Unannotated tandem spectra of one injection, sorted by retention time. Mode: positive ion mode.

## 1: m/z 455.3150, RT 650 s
455.3138;100
175.0016;4
254.2801;4
226.2530;4
354.1263;4
414.2728;4
246.2830;4
372.1779;4
275.1587;4
453.2169;4

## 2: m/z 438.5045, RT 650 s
438.5026;100
371.1602;11
215.2583;7
314.2151;7
355.2995;7
214.2497;7
215.1224;6
243.1013;6
430.8080;6
217.0445;6

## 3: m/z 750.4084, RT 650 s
709.3783;100
711.3763;62
712.3865;52
710.3850;48
441.2974;13
693.3483;11
695.3475;11
655.3492;10
442.3073;10
103.9707;9

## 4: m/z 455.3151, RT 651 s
455.3122;100
328.6893;8
452.5053;8
371.1653;7
453.3479;6
415.2884;5
329.1852;5
398.0079;5
191.0910;5
395.1859;5

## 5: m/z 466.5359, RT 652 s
466.5312;100
214.2496;9
397.2314;7
422.3176;7
242.2848;7
319.9478;5
155.0822;5
242.9279;5
223.7772;5
228.2382;5

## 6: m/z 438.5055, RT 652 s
438.5005;100
435.3279;6
174.9956;5
215.2470;5
152.1419;5
127.1478;4
175.1457;4
274.1120;4
399.1641;4
214.2583;4

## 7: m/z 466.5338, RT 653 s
466.5306;100
242.2805;6
422.3318;6
463.3464;4
419.2117;4
158.9642;4
93.0681;3
283.2250;3
241.7431;3
464.3661;3

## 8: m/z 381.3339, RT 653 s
381.3335;100
225.1698;10
127.1434;9
158.9678;8
342.2233;8
285.1441;7
313.2022;7
379.2011;6
208.0466;6
281.0922;6

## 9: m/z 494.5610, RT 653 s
494.5615;100
455.3053;22
456.3035;20
492.5414;14
455.1112;11
226.9565;10
492.3061;8
158.9628;8
425.1082;7
243.2358;7

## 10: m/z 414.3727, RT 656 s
414.3725;100
143.1171;5
144.9779;5
319.8365;5
371.1535;5
347.1513;5
116.0596;4
273.1036;4
183.0519;4
167.0720;4

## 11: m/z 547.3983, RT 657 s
547.3991;100
337.1933;9
223.1306;8
244.0933;8
266.1853;7
315.2016;7
454.8178;7
384.1461;7
487.1948;7
158.9691;6

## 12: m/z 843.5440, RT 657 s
565.2463;100
843.5419;80
503.2468;60
504.2538;25
522.2696;22
521.2554;20
566.2520;19
226.9520;17
840.4952;17
583.2711;12

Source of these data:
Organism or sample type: Cyanobacteria
MS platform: maXis
Sample: method: maXis instrument
Title: Cyanobacterial collection Plate31
Repository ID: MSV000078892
